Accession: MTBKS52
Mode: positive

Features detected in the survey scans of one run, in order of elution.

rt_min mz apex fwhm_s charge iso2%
12.67 109.972 7.1e0 6 - -
12.68 367.373 6.1e0 3 - -
12.69 143.959 3.4e1 6 - -
12.71 144.983 1.6e1 3 - -
12.71 102.127 6.6e0 7 - -
12.72 111.521 4.6e1 52 - -
12.72 140.997 2.2e1 3 - -
12.72 165.990 1.7e1 8 - -
12.73 145.951 1.6e1 7 - -
12.74 113.967 3.4e1 5 - -
12.74 241.888 2.4e1 10 - -
12.74 158.965 3.9e1 8 - -
12.74 138.974 1.4e1 8 - -
12.75 124.958 7.6e0 4 - -
12.76 141.966 4.8e1 5 - -
12.76 429.318 3.4e1 19 - -
12.76 453.399 6.1e0 4 - -
12.77 114.013 6.1e0 6 - -
12.78 158.003 1.9e1 6 - -
12.78 588.357 1.5e1 4 - -
12.78 110.516 6.1e0 5 - -
12.79 468.384 2.3e1 4 - -
12.79 101.008 8.1e0 9 - -
12.79 139.020 6.1e0 4 - -
12.79 141.960 3.6e1 11 - -
12.80 100.013 1.5e1 12 - -
12.82 424.356 1.7e1 4 - -
12.83 113.966 2.3e1 3 - -
12.83 128.953 1.6e1 5 - -
12.83 438.385 1.0e1 6 - -
12.85 145.955 1.9e1 6 - -
12.85 143.961 3.8e1 6 - -
12.85 140.994 3.2e1 4 - -
12.85 385.286 1.8e1 4 - -
12.85 101.073 1.0e1 5 - -
12.85 258.891 9.1e0 5 - -
12.86 130.006 7.1e0 4 - -
12.87 128.950 1.6e1 8 - -
12.88 407.335 1.3e1 11 - -
12.89 113.965 2.8e1 13 - -
12.90 473.341 1.5e1 5 - -
12.91 143.964 4.3e1 9 - -
12.91 367.363 1.3e1 5 - -
12.92 512.410 1.9e1 5 - -
12.92 100.960 8.1e0 4 - -
12.93 184.987 4.8e1 17 - -
12.93 165.990 1.6e1 4 - -
12.93 156.991 1.2e1 8 - -
12.93 108.964 7.1e0 5 - -
12.94 130.006 5.8e0 4 - -
12.95 157.999 1.8e1 8 - -
12.96 566.206 8.1e0 4 - -
12.96 114.014 7.1e0 10 - -
12.96 336.314 7.1e0 5 - -
12.96 386.302 9.1e0 8 - -
12.96 182.195 8.1e0 3 - -
12.97 158.966 3.3e1 6 - -
12.97 115.962 2.6e1 6 - -
12.97 408.372 2.3e1 4 - -
12.98 366.372 5.2e1 6 - -
12.98 284.910 9.9e0 3 - -
12.99 184.983 4.7e1 3 - -
12.99 556.437 8.1e0 7 - -
13.00 491.279 2.4e1 3 - -
13.00 101.508 9.1e0 16 - -
13.00 334.305 7.1e0 3 - -
13.01 130.009 8.7e0 4 - -
13.02 195.998 7.3e0 4 - -
13.03 223.991 1.6e1 5 - -
13.03 712.467 1.2e1 4 - -
13.03 424.363 1.1e1 7 - -
13.03 125.971 1.1e1 4 - -
13.03 110.518 6.1e0 4 - -
13.04 186.977 3.2e1 4 - -
13.04 531.399 2.9e1 3 - -
13.04 114.017 8.1e0 3 - -
13.04 896.483 6.1e0 3 - -
13.05 142.993 1.1e1 4 - -
13.06 178.997 1.0e1 3 - -
13.07 143.965 4.5e1 5 - -
13.07 140.995 3.6e1 10 - -
13.07 130.971 7.5e0 6 - -
13.07 424.363 1.1e1 7 - -
13.07 615.479 6.1e0 4 - -
13.07 112.963 5.9e0 8 - -
13.08 366.374 5.3e1 3 - -
13.09 158.966 2.9e1 5 - -
13.10 137.969 1.2e1 4 - -
13.11 184.984 3.8e1 4 - -
13.12 142.989 1.4e1 4 - -
13.12 117.963 9.0e0 3 - -
13.12 182.971 3.2e1 4 - -
13.12 165.986 1.9e1 8 - -
13.12 465.716 1.1e1 5 - -
13.13 531.401 3.2e1 5 - -
13.13 112.518 3.2e1 43 - -
13.15 143.961 4.7e1 15 - -
13.15 429.319 1.2e1 4 - -
13.16 243.889 2.9e1 7 - -
13.16 241.882 2.6e1 4 - -
13.16 137.965 1.7e1 7 - -
13.17 141.958 2.9e1 6 - -
13.17 433.247 6.1e0 5 - -
13.18 144.986 1.2e1 4 - -
13.18 353.268 3.0e1 3 - -
13.18 335.265 1.3e1 6 - -
13.18 101.963 8.0e0 4 - -
13.19 145.954 2.5e1 5 - -
13.19 154.972 1.6e1 4 - -
13.19 156.993 1.1e1 5 - -
13.19 125.973 8.9e0 5 - -
13.20 160.983 6.1e0 4 - -
13.21 526.428 1.1e1 5 - -
13.23 215.891 1.0e1 3 - -
13.23 137.960 8.1e0 3 - -
13.23 102.093 6.1e0 4 - -
13.23 142.997 1.3e1 4 - -
13.23 341.264 8.5e0 5 - -
13.24 367.382 1.4e1 3 - -
13.25 130.962 7.1e0 5 - -
13.26 165.992 1.7e1 7 - -
13.26 100.010 1.6e1 4 - -
13.26 338.279 1.5e1 6 - -
13.27 101.508 1.1e1 6 - -
13.29 140.997 3.2e1 15 - -
13.29 130.968 9.6e0 6 - -
13.29 263.241 1.6e1 3 - -
13.29 435.247 1.6e1 8 - -
13.30 417.236 3.3e1 9 - -
13.30 101.072 1.4e1 3 - -
13.30 256.908 7.1e0 5 - -
13.31 182.194 8.1e0 2 - -
13.32 186.977 3.5e1 11 - -
13.32 570.453 8.1e0 6 - -
13.32 100.961 8.1e0 7 - -
13.32 102.508 8.1e0 5 - -
13.32 178.992 8.1e0 3 - -
13.32 483.393 5.8e0 5 - -
13.33 366.374 4.8e1 11 - -
13.33 284.909 1.4e1 4 - -
13.33 108.962 8.1e0 4 - -
13.34 117.963 1.8e1 9 - -
13.34 245.880 1.5e1 3 - -
13.34 146.976 7.1e0 4 - -
13.36 243.885 3.0e1 6 - -
13.36 491.160 1.4e1 4 - -
13.37 113.014 3.1e1 5 - -
13.38 113.017 3.2e1 32 - -
13.38 110.019 2.7e1 24 - -
13.38 128.952 1.2e1 15 - -
13.38 163.989 7.1e0 6 - -
13.39 156.994 1.5e1 7 - -
13.39 101.505 1.3e1 16 - -
13.39 188.976 6.1e0 6 - -
13.40 353.267 2.6e1 4 - -
13.40 145.956 2.2e1 9 - -
13.40 101.972 6.1e0 4 - -
13.40 496.424 6.1e0 12 - -
13.41 165.989 2.2e1 14 - -
13.43 435.239 1.2e1 4 - -
13.43 101.510 9.1e0 8 - -
13.43 512.400 6.1e0 6 - -
13.44 313.900 1.4e1 5 - -
13.45 141.956 2.6e1 15 - -
13.45 114.016 7.1e0 3 - -
13.46 113.962 2.1e1 12 - -
13.46 101.071 1.7e1 13 - -
13.47 182.956 2.1e1 4 - -
13.47 137.965 1.4e1 9 - -
13.48 158.961 2.6e1 6 - -
13.50 243.886 3.8e1 6 - -
13.51 101.009 1.5e1 10 - -
13.52 113.965 2.3e1 3 - -
13.52 144.984 2.2e1 4 - -
13.53 184.984 4.9e1 4 - -
13.53 284.910 1.5e1 10 - -
13.53 256.915 1.3e1 6 - -
13.53 100.956 7.1e0 3 - -
13.54 124.964 9.1e0 6 - -
13.55 114.015 9.1e0 4 - -
13.56 337.277 3.7e1 9 - -
13.56 141.986 3.1e1 3 - -
13.57 243.887 2.9e1 3 - -
13.57 111.981 6.1e0 5 - -
13.58 184.988 5.5e1 5 - -
13.58 245.883 1.4e1 7 - -
13.59 144.980 1.1e1 5 - -
13.59 452.408 8.1e0 5 - -
13.59 137.977 8.1e0 4 - -
13.60 965.517 2.9e1 3 - -
13.60 364.349 8.1e0 4 - -
13.61 112.961 1.0e1 7 - -
13.61 466.262 5.4e1 4 - -
13.61 244.887 9.1e0 5 - -
13.61 594.576 6.1e0 4 - -
13.62 541.185 5.1e1 10 - -
13.62 143.961 5.0e1 25 - -
13.62 156.991 1.2e1 5 - -
13.62 100.960 7.1e0 10 - -
13.63 291.112 1.1e1 5 - -
13.63 482.418 1.1e1 6 - -
13.63 449.265 9.1e0 4 - -
13.63 528.339 9.1e0 4 - -
13.64 245.879 1.6e1 6 - -
13.64 711.197 1.5e1 5 - -
13.64 509.283 1.1e1 5 - -
13.64 417.239 1.1e1 5 - -
13.64 746.592 6.1e0 5 - -
13.65 965.531 4.5e1 6 - -
13.65 141.983 3.8e1 6 - -
13.65 641.125 1.9e1 4 - -
13.66 536.187 2.2e1 11 - -
13.67 271.095 2.7e1 5 - -
13.67 511.719 8.8e0 5 - -
13.67 130.971 7.1e0 4 - -
13.67 491.144 6.1e0 3 - -
13.67 537.190 3.3e1 3 - -
13.67 115.964 2.6e1 11 - -
13.67 484.271 2.2e1 4 - -
13.67 580.209 1.6e1 5 - -
13.67 101.508 1.0e1 8 - -
13.68 538.183 1.4e1 4 - -
13.69 141.987 3.3e1 3 - -
13.69 141.954 1.9e1 3 - -
13.69 137.965 1.2e1 5 - -
13.69 111.909 7.1e0 5 - -
13.69 102.130 7.1e0 7 - -
13.70 448.263 3.3e1 4 - -
13.72 182.965 2.8e1 8 - -
13.72 335.273 8.1e0 5 - -
13.72 715.192 7.6e0 2 - -
13.73 101.010 1.3e1 8 - -
13.73 424.363 6.1e0 6 - -
13.74 142.991 1.8e1 6 - -
13.74 117.959 1.1e1 8 - -
13.74 130.966 7.1e0 7 - -
13.75 156.993 9.8e0 8 - -
13.76 110.016 2.3e1 6 - -
13.76 790.588 1.6e1 6 - -
13.76 101.510 1.2e1 6 - -
13.77 290.603 1.0e1 4 - -
13.77 818.607 1.0e1 7 - -
13.78 223.993 2.3e1 3 - -
13.78 165.985 1.7e1 5 - -
13.78 421.352 6.1e0 3 - -
13.78 143.960 5.3e1 13 - -
13.78 128.947 8.4e0 6 - -
13.78 125.974 7.6e0 3 - -
13.79 336.323 2.9e1 5 - -
13.79 417.237 2.0e1 6 - -
13.80 101.069 2.0e1 5 - -
13.80 526.438 1.1e1 7 - -
13.81 137.969 1.4e1 5 - -
13.81 114.015 8.1e0 5 - -
13.82 795.542 1.2e1 7 - -
13.83 524.366 2.6e1 4 - -
13.83 245.879 1.7e1 3 - -
13.83 525.385 1.2e1 3 - -
13.83 158.006 1.1e1 4 - -
13.83 244.883 8.1e0 8 - -
13.83 243.887 4.3e1 8 - -
13.83 100.011 2.1e1 29 - -
13.83 496.416 1.1e1 7 - -
13.84 614.482 9.1e0 4 - -
13.85 531.384 9.1e0 4 - -
13.86 438.373 1.5e1 11 - -
13.86 101.505 1.1e1 2 - -
13.86 144.987 1.1e1 5 - -
13.87 182.962 3.2e1 4 - -
13.87 341.365 2.6e1 3 - -
13.87 429.316 2.3e1 5 - -
13.88 140.996 5.3e1 31 - -
13.88 158.962 2.2e1 18 - -
13.88 128.953 1.2e1 3 - -
13.88 103.957 1.0e1 4 - -
13.88 440.365 6.1e0 6 - -
13.89 473.342 1.1e1 3 - -
13.89 401.288 7.1e0 4 - -
13.89 284.916 2.6e1 4 - -
13.89 142.991 1.9e1 6 - -
13.89 156.990 9.8e0 12 - -
13.89 703.541 7.1e0 3 - -
13.90 165.988 1.9e1 8 - -
13.90 101.070 1.8e1 4 - -
13.91 117.958 9.3e0 4 - -
13.91 101.511 9.1e0 6 - -
13.91 113.514 6.4e0 4 - -
13.92 149.019 9.1e0 4 - -
13.92 114.018 8.1e0 6 - -
13.93 100.014 1.9e1 6 - -
13.93 161.970 8.1e0 8 - -
13.93 482.449 7.1e0 4 - -
13.94 182.971 2.9e1 4 - -
13.94 341.355 2.0e1 7 - -
13.94 243.883 4.8e1 7 - -
13.94 110.018 2.3e1 27 - -
13.94 178.993 1.1e1 6 - -
13.95 141.980 4.5e1 9 - -
13.95 115.965 2.9e1 15 - -
13.95 113.967 1.4e1 3 - -
13.95 378.358 1.1e1 6 - -
13.95 140.953 6.4e0 4 - -
13.96 417.246 1.3e1 5 - -
13.97 125.967 9.8e0 10 - -
13.97 101.014 9.1e0 5 - -
13.98 751.523 7.1e0 6 - -
13.99 113.016 4.3e1 27 - -
13.99 186.983 3.6e1 7 - -
14.00 658.508 9.1e0 6 - -
14.00 619.434 9.1e0 7 - -
14.00 355.294 7.1e0 3 - -
14.05 158.003 8.1e0 7 - -
14.05 112.087 6.1e0 4 - -
14.06 790.582 1.8e1 3 - -
14.06 590.561 7.1e0 3 - -
14.06 592.554 7.1e0 5 - -
14.07 223.988 2.4e1 4 - -
14.07 311.262 9.1e0 3 - -
14.07 140.473 7.1e0 4 - -
14.08 417.246 8.8e0 6 - -
14.08 791.568 8.1e0 3 - -
14.09 101.071 2.4e1 2 - -
14.10 355.282 1.6e1 4 - -
14.10 113.961 1.2e1 5 - -
14.11 337.268 2.1e1 6 - -
14.11 608.602 1.0e1 6 - -
14.12 538.539 6.1e0 5 - -
14.13 114.013 1.1e1 6 - -
14.14 394.334 9.1e0 5 - -
14.15 101.010 1.4e1 9 - -
14.15 703.548 7.4e0 3 - -
14.16 185.993 8.1e0 4 - -
14.16 113.512 7.5e0 2 - -
14.16 182.961 3.2e1 6 - -
14.16 352.323 2.7e1 4 - -
14.16 154.970 1.4e1 5 - -
14.16 100.954 1.1e1 6 - -
14.16 590.553 9.4e0 3 - -
14.17 241.888 1.9e1 4 - -
14.17 592.570 1.0e1 5 - -
14.17 167.989 6.1e0 2 - -
14.18 115.968 3.0e1 6 - -
14.18 466.423 1.6e1 3 - -
14.18 566.566 9.1e0 6 - -
14.18 538.551 7.1e0 6 - -
14.18 377.331 6.2e0 9 - -
14.19 113.964 1.7e1 4 - -
14.19 452.407 1.7e1 4 - -
14.19 661.220 1.6e1 4 - -
14.21 243.889 5.3e1 6 - -
14.21 142.990 1.8e1 5 - -
14.21 596.606 7.1e0 8 - -
14.21 639.162 6.1e0 3 - -
14.22 101.073 2.7e1 7 - -
14.22 223.991 2.4e1 4 - -
14.22 138.975 1.5e1 7 - -
14.22 313.904 1.2e1 5 - -
14.22 183.963 6.1e0 5 - -
14.22 391.277 6.1e0 4 - -
14.23 102.091 7.1e0 5 - -
14.24 145.956 2.8e1 26 - -
14.25 733.445 4.9e1 3 - -
14.25 711.464 4.3e1 5 1 -
14.25 140.997 3.8e1 19 - -
14.25 256.917 1.1e1 4 - -
14.25 117.960 8.9e0 4 - -
14.25 187.983 6.1e0 4 - -
14.25 632.588 6.1e0 5 - -
14.26 138.978 1.4e1 5 - -
14.26 101.006 8.1e0 7 - -
14.26 560.511 6.1e0 4 - -
14.27 143.963 5.8e1 7 - -
14.27 113.015 3.5e1 16 - -
14.27 182.187 9.1e0 4 - -
14.27 128.950 6.1e0 7 - -
14.28 480.442 1.8e1 3 - -
14.28 524.523 1.5e1 4 - -
14.28 552.534 1.2e1 5 - -
14.28 604.589 1.1e1 5 - -
14.28 113.516 6.1e0 7 - -
14.30 549.411 2.5e1 2 - -
14.30 711.448 2.3e1 3 - -
14.30 417.245 1.0e1 5 - -
14.30 149.025 6.1e0 5 - -
14.30 124.970 6.1e0 8 - -
14.31 101.069 2.1e1 9 - -
14.31 728.509 1.0e1 3 - -
14.31 102.129 1.0e1 16 - -
14.31 494.458 9.1e0 4 - -
14.31 576.545 8.1e0 3 - -
14.32 707.463 7.1e0 7 - -
14.33 223.989 1.5e1 3 - -
14.33 317.212 7.1e0 3 - -
14.33 599.400 2.6e1 5 - -
14.33 454.434 9.1e0 6 - -
14.33 584.427 7.4e0 5 - -
14.33 125.969 6.1e0 3 - -
14.34 115.965 2.7e1 20 - -
14.34 424.362 1.5e1 5 - -
14.34 452.404 1.3e1 3 - -
